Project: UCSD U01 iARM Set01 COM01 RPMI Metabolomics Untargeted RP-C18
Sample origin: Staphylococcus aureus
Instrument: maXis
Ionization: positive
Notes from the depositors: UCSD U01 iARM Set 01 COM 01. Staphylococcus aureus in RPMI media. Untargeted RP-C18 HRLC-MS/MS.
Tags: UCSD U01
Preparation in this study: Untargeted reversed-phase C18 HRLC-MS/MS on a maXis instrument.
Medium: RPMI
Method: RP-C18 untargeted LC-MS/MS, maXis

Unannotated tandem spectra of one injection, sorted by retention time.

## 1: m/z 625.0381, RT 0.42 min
strong (>30%): 622.0292
medium (5-30%): 623.0322 540.0067
weak (<5%): 477.9910 558.0172 475.9949 393.9729 455.9893

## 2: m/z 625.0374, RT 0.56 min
strong (>30%): 622.0295
medium (5-30%): 623.0322 540.0065
weak (<5%): 477.9909 558.0176 475.9944

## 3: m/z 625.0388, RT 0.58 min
strong (>30%): 622.0294
medium (5-30%): 623.0322 540.0067
weak (<5%): 477.9907 558.0170 393.9722 475.9945

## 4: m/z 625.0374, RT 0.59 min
strong (>30%): 622.0289
medium (5-30%): 623.0321 540.0063
weak (<5%): 477.9900 558.0165 475.9947

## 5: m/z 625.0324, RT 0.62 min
strong (>30%): 622.0292
medium (5-30%): 623.0320 540.0065
weak (<5%): 477.9899 558.0166 475.9949 393.9725

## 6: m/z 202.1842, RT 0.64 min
strong (>30%): 102.0970 202.1842
medium (5-30%): 84.0871 85.0716 123.1213 81.0760
weak (<5%): 103.0996 146.1246 62.0686

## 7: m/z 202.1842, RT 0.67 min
strong (>30%): 102.0969 202.1841
medium (5-30%): 84.0869 85.0708 123.1213 81.0764
weak (<5%): 103.1004 128.1127 146.1230

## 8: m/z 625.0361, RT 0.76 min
strong (>30%): 622.0292
medium (5-30%): 623.0324 540.0066
weak (<5%): 477.9901 558.0176 475.9943

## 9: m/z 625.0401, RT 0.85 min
strong (>30%): 622.0294
medium (5-30%): 623.0319 540.0065
weak (<5%): 477.9910 558.0178 475.9939 393.9725 455.9884

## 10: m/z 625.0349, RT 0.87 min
strong (>30%): 622.0294
medium (5-30%): 623.0322 540.0062
weak (<5%): 477.9904 558.0173 475.9950

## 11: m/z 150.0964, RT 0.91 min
strong (>30%): 150.0961 108.0860 107.0781 106.0711
medium (5-30%): 109.0876 110.0645

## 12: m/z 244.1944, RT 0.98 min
strong (>30%): 144.1066 87.0502
medium (5-30%): 244.1953 85.0704 104.0759 102.0977 84.0869 123.1224
weak (<5%): 145.1075 81.0752

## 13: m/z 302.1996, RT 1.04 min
strong (>30%): 202.1117 145.0540
medium (5-30%): 302.1998 162.0812 85.0714 203.1142 102.0975 123.1218 84.0864 99.0493

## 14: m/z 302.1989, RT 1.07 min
strong (>30%): 202.1112 145.0546
medium (5-30%): 302.1970 85.0682 162.0806 99.0489 203.1144

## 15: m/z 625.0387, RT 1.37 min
strong (>30%): 622.0295
medium (5-30%): 623.0324 540.0066
weak (<5%): 558.0170 477.9902 475.9942 393.9722

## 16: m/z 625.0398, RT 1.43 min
strong (>30%): 622.0289
medium (5-30%): 623.0316 540.0065
weak (<5%): 477.9902 558.0171 475.9946 393.9716

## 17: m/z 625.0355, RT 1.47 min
strong (>30%): 622.0288
medium (5-30%): 623.0317 540.0060
weak (<5%): 477.9901 558.0165 475.9937 393.9725

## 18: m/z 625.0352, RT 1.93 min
strong (>30%): 622.0289
medium (5-30%): 623.0319 540.0074
weak (<5%): 477.9900 558.0172 475.9943 393.9732 455.9884

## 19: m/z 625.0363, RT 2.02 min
strong (>30%): 622.0294
medium (5-30%): 623.0320 540.0068
weak (<5%): 477.9907 558.0180 475.9939 393.9721

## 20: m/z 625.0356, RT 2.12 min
strong (>30%): 622.0294
medium (5-30%): 623.0321 540.0066
weak (<5%): 477.9904 558.0165 475.9945 393.9721

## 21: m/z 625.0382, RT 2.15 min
strong (>30%): 622.0291
medium (5-30%): 623.0320 540.0065
weak (<5%): 477.9902 558.0179 475.9930 393.9716

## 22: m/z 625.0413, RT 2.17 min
strong (>30%): 622.0291
medium (5-30%): 623.0316 540.0067 477.9902
weak (<5%): 558.0166 475.9946 393.9724 455.9888

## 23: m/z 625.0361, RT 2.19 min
strong (>30%): 622.0291
medium (5-30%): 623.0317 540.0063
weak (<5%): 477.9903 558.0174 475.9943 393.9721 455.9876

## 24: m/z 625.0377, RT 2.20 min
strong (>30%): 622.0291
medium (5-30%): 623.0316 540.0062
weak (<5%): 477.9897 558.0164 475.9948 455.9889 393.9717

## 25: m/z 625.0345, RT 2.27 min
strong (>30%): 622.0294
medium (5-30%): 623.0320 540.0069
weak (<5%): 477.9913 558.0165 475.9943

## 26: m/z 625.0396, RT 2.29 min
strong (>30%): 622.0295
medium (5-30%): 623.0319 540.0068
weak (<5%): 477.9903 558.0163 475.9952 393.9727 455.9886

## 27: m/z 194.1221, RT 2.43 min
strong (>30%): 135.0489 107.0546
medium (5-30%): 136.0533 194.1219
weak (<5%): 170.9229

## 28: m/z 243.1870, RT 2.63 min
strong (>30%): 102.0969 202.1116 145.0543 123.1219
medium (5-30%): 81.0757 84.0874 99.0501 85.0714 128.1120 203.1147

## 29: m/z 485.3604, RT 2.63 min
strong (>30%): 485.3595 184.1738
medium (5-30%): 102.0969 385.2710 302.2011 202.1122 123.1215
weak (<5%): 185.1747 386.2782 303.2020

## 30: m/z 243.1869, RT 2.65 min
strong (>30%): 102.0968 145.0541 202.1113 123.1216
medium (5-30%): 84.0872 81.0761 128.1122 99.0497 101.0289 85.0709

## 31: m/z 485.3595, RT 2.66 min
strong (>30%): 485.3604 102.0967 184.1754
medium (5-30%): 385.2731 302.1986 185.1780 345.2383 123.1228 128.1120 202.1105

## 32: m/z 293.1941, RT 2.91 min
strong (>30%): 202.1117 102.0971 145.0549 123.1218
medium (5-30%): 81.0756 193.1429 84.0873 101.0293 128.1118 203.1138

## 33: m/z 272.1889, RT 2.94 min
strong (>30%): 123.1222 272.1891 81.0765 115.0450
medium (5-30%): 140.1483 84.0873 87.0520 95.0923 115.0828 132.1091

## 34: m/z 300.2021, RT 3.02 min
strong (>30%): 202.1112 216.1270 143.0991 145.0542 159.0700 245.1531 123.1222 99.0496
medium (5-30%): 102.0968 84.0871

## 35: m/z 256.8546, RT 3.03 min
strong (>30%): 202.1115 102.0969 145.0552 123.1213
medium (5-30%): 99.0485 81.0763 143.0993 101.0283 144.0714 95.0913

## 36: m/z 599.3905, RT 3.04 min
strong (>30%): 599.3903 216.1266 184.1740 298.2032
medium (5-30%): 499.3021 385.2726 285.1838 123.1220 245.1527 302.1990

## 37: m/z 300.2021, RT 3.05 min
strong (>30%): 202.1115 143.0994 145.0543 216.1266 245.1525 159.0699 123.1223
medium (5-30%): 99.0495 227.1422 115.0444

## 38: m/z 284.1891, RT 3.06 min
strong (>30%): 202.1127 145.0545
medium (5-30%): 123.1227 99.0505 203.1129 228.1288 162.0784 81.0750 102.0958 146.0573

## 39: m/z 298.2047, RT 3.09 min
strong (>30%): 102.0967 202.1114 216.1269 123.1218 159.0702 145.0540
medium (5-30%): 99.0501 115.0444 81.0763 84.0872

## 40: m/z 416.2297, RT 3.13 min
strong (>30%): 216.1270 202.1114 159.0707 123.1220
medium (5-30%): 416.2307 145.0541 115.0445 217.1306 102.0967 99.0495

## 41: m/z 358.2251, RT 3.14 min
strong (>30%): 144.1066
medium (5-30%): 87.0499 123.1224 170.1227 358.2246 115.0437 102.0968 145.1076
weak (<5%): 81.0746 79.0612

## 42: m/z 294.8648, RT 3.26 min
strong (>30%): 202.1102 145.0542 143.0989 216.1263 123.1215
medium (5-30%): 245.1543 81.0758 84.0862 99.0512 227.1418

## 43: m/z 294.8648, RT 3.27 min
strong (>30%): 145.0546 202.1115 123.1222 216.1251 143.0997
medium (5-30%): 245.1507 159.0697 99.0482 102.0960 84.0873

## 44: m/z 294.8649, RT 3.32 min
strong (>30%): 202.1116 145.0539 216.1265 143.0997 159.0698
medium (5-30%): 123.1215 102.0972 245.1522 81.0769 84.0861

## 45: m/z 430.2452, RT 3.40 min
strong (>30%): 216.1269 159.0699
medium (5-30%): 123.1220 115.0442 217.1302 430.2455 242.1422 102.0969 99.0494
weak (<5%): 176.0961

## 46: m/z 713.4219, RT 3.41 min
strong (>30%): 216.1264 713.4219 298.2053
medium (5-30%): 499.3009 299.2059 217.1298 123.1217 242.1396 159.0704 285.1799

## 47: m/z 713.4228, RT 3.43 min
strong (>30%): 216.1269 713.4227 298.2043
medium (5-30%): 499.3019 123.1210 217.1286 285.1873 500.3123 242.1419 166.1641

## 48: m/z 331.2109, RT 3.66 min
strong (>30%): 331.2133
medium (5-30%): 216.1263 202.1103 143.1020
weak (<5%): 159.0709 145.0578 329.1968

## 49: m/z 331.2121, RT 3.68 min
strong (>30%): 331.2129
medium (5-30%): 329.1972 202.1133 216.1250 102.0986 145.0538 123.1230
weak (<5%): 159.0734 146.0583 95.0937

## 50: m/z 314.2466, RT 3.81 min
strong (>30%): 132.1065 86.1019
medium (5-30%): 156.1426 87.1057 183.1571
weak (<5%): 72.0887 216.1277 149.0665

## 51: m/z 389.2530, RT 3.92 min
strong (>30%): 389.2520
medium (5-30%): 205.1375

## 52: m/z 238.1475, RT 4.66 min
strong (>30%): 178.1266
medium (5-30%): 136.1167 148.0797 179.1294 150.1315 119.0905 238.1487 109.0707

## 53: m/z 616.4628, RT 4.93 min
strong (>30%): 540.0083 558.0148 117.0965 455.9899
medium (5-30%): 477.9874 393.9736 475.9926 415.9785 175.1375 289.9471

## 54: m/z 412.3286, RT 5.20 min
strong (>30%): 119.0912
medium (5-30%): 107.0912 135.0853 120.0940 133.0701

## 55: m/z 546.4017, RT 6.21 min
strong (>30%): 247.2093 291.2360 133.0913 165.0959 89.0665 121.0703
medium (5-30%): 403.2326 177.1151 529.3781 248.2139

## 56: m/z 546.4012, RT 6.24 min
strong (>30%): 247.2100 133.0918 291.2352 165.0950 177.1173 89.0655 121.0721
medium (5-30%): 403.2355 529.3757 209.1209

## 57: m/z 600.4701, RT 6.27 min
strong (>30%): 133.0911 89.0658 415.2559 177.1169
medium (5-30%): 221.1423 600.4755 134.0940 416.2582 371.2333 597.3934

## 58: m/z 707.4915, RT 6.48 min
strong (>30%): 707.4933
weak (<5%): 133.0917 135.0966

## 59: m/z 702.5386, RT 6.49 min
strong (>30%): 133.0909 503.3090 177.1159 89.0652
medium (5-30%): 702.5336 504.3082 134.0937 87.0494 309.1928

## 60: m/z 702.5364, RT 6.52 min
strong (>30%): 133.0912 177.1164 89.0662 503.3056
medium (5-30%): 702.5295 221.1408 504.3090

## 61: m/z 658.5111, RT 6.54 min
strong (>30%): 133.0911 177.1163 459.2844 89.0660
medium (5-30%): 221.1439 460.2855 658.5128 175.1024 415.2550
weak (<5%): 134.0914

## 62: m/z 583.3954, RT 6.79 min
strong (>30%): 583.3945
medium (5-30%): 558.0195 368.3518 117.0970 133.0925

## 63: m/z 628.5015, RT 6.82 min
strong (>30%): 133.0913 415.2556 177.1176 89.0656
medium (5-30%): 625.0401 628.5036 416.2568 371.2294 107.0766

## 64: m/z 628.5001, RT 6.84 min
strong (>30%): 133.0916 177.1162 89.0658 415.2571
medium (5-30%): 625.0367 416.2628 628.4971 221.1414 134.0920

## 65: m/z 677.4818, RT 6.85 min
strong (>30%): 677.4848
medium (5-30%): 677.4107
weak (<5%): 677.3237

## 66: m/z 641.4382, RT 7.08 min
strong (>30%): 641.4380
weak (<5%): 175.1393

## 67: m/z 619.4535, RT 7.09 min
strong (>30%): 540.0069 477.9910 558.0181
medium (5-30%): 475.9932 455.9907 415.9745 393.9736 413.9781 541.0102 351.9614

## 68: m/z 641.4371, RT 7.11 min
strong (>30%): 641.4387
weak (<5%): 175.1379 117.0973

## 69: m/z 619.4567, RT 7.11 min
strong (>30%): 540.0076 477.9907
medium (5-30%): 558.0175 475.9942 455.9874 393.9739 415.9744 413.9796 541.0072 331.9561

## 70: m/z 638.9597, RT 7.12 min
strong (>30%): 175.1347 117.0960 429.2894 233.1813

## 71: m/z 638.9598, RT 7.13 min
strong (>30%): 175.1335 389.2518 117.0934 429.2826 283.2669

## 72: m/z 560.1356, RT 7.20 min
strong (>30%): 560.1325
medium (5-30%): 223.0691 225.0616 358.0692 224.0686 359.0710 301.0612 300.0610 357.0670 288.0085

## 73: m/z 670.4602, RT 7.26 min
strong (>30%): 670.4589
weak (<5%): 117.0959 233.1777 667.4613 175.1423 282.2862 668.4509

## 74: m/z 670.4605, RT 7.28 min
strong (>30%): 670.4593
medium (5-30%): 117.0967
weak (<5%): 175.1392 667.7886 313.2025 331.2132 233.1784 668.7985 389.2530 667.4502

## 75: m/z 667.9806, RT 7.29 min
strong (>30%): 117.0965 175.1355 233.1784 389.2537
medium (5-30%): 255.1643 118.0980 244.1705 621.4216

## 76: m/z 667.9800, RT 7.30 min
strong (>30%): 175.1372 117.0970
medium (5-30%): 355.0757 132.1068 563.3721 622.0347

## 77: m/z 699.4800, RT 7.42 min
strong (>30%): 699.4802
medium (5-30%): 117.0948 175.1397
weak (<5%): 233.1775 186.1283 313.2047 371.1050

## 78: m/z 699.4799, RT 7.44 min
strong (>30%): 699.4805
weak (<5%): 233.1792 117.0963 175.1371 186.1328 299.0673 389.2525 255.1611 447.2852 355.0730

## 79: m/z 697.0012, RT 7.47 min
strong (>30%): 117.0966 175.1385 389.2548 233.1788
medium (5-30%): 157.1242 291.2232 313.2018 506.3392 679.4581

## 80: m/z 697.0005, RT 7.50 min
strong (>30%): 117.0947 175.1382 186.1279

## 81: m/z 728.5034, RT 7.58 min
strong (>30%): 728.5014
medium (5-30%): 233.1772 175.1396
weak (<5%): 117.0945 186.1243

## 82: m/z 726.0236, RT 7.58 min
strong (>30%): 117.0977 175.1393 551.5040 233.1794 291.2209
medium (5-30%): 552.5081 157.1257

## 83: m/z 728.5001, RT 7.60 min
strong (>30%): 728.5004
medium (5-30%): 117.0951
weak (<5%): 175.1370 233.1779 186.1288 487.3189 389.2520 685.4465 331.2091

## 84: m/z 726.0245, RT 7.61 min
strong (>30%): 175.1397 117.0966 186.1285 233.1808
medium (5-30%): 551.4955 291.2151 552.5082 133.0905 371.2431 679.4606

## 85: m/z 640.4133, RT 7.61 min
strong (>30%): 640.4135
medium (5-30%): 87.0504 617.9102 617.4037

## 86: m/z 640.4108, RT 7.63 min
strong (>30%): 640.4118
medium (5-30%): 638.1497 417.2473 87.0491 637.1460 618.3983

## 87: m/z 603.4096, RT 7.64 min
strong (>30%): 603.4107
medium (5-30%): 157.1272

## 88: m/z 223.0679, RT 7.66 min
strong (>30%): 209.0146 207.0366 191.0054
medium (5-30%): 210.0180 169.0414 196.9811 211.0136 73.0520

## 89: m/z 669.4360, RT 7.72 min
strong (>30%): 669.4319
medium (5-30%): 87.0504 646.9324
weak (<5%): 667.7906 646.4308 667.4448 227.1287

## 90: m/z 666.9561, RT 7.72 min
strong (>30%): 87.0509 203.1326 646.4277

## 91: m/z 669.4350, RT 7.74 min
strong (>30%): 669.4330
medium (5-30%): 87.0504 646.9314 646.4308 203.1324
weak (<5%): 667.3784 622.0321 667.1213

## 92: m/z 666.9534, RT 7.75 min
strong (>30%): 87.0506 646.4266 203.1305 646.9333 233.1776 665.4302 117.0975
medium (5-30%): 497.2812 664.4644 175.1379

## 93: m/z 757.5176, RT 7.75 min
strong (>30%): 757.5227
medium (5-30%): 117.0973 195.0078
weak (<5%): 175.1378 233.1740 244.1698 118.1020

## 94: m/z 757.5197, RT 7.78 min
strong (>30%): 757.5208
medium (5-30%): 117.0965 175.1381
weak (<5%): 186.1311 233.1810 291.2186 313.2016 157.1095 429.2833 195.0102

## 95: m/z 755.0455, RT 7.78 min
strong (>30%): 117.0959 175.1382 233.1784
medium (5-30%): 186.1302 118.1008 234.1806 753.4818

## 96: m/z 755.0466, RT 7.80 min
strong (>30%): 117.0966 175.1376 313.2022 389.2527
medium (5-30%): 233.1774 186.1277 99.0878 711.4047 215.1508 291.2204

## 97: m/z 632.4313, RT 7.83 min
strong (>30%): 632.4334
medium (5-30%): 356.0725 223.0705 357.0732 355.0754 299.0628
weak (<5%): 361.0295 373.1015 301.0571 300.0662

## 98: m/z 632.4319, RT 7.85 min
strong (>30%): 632.4328
medium (5-30%): 223.0653 356.0739 355.0710 357.0676 299.0717 157.1273 359.0379 73.0537 224.0673

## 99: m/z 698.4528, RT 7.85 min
strong (>30%): 698.4524
medium (5-30%): 87.0499
weak (<5%): 319.2173 675.9543 355.0687 223.0681 675.4539 203.1326 175.1412

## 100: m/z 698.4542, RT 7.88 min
strong (>30%): 698.4529
medium (5-30%): 87.0512 675.9479 675.4570
weak (<5%): 261.1733 359.2055 117.0964 200.1233
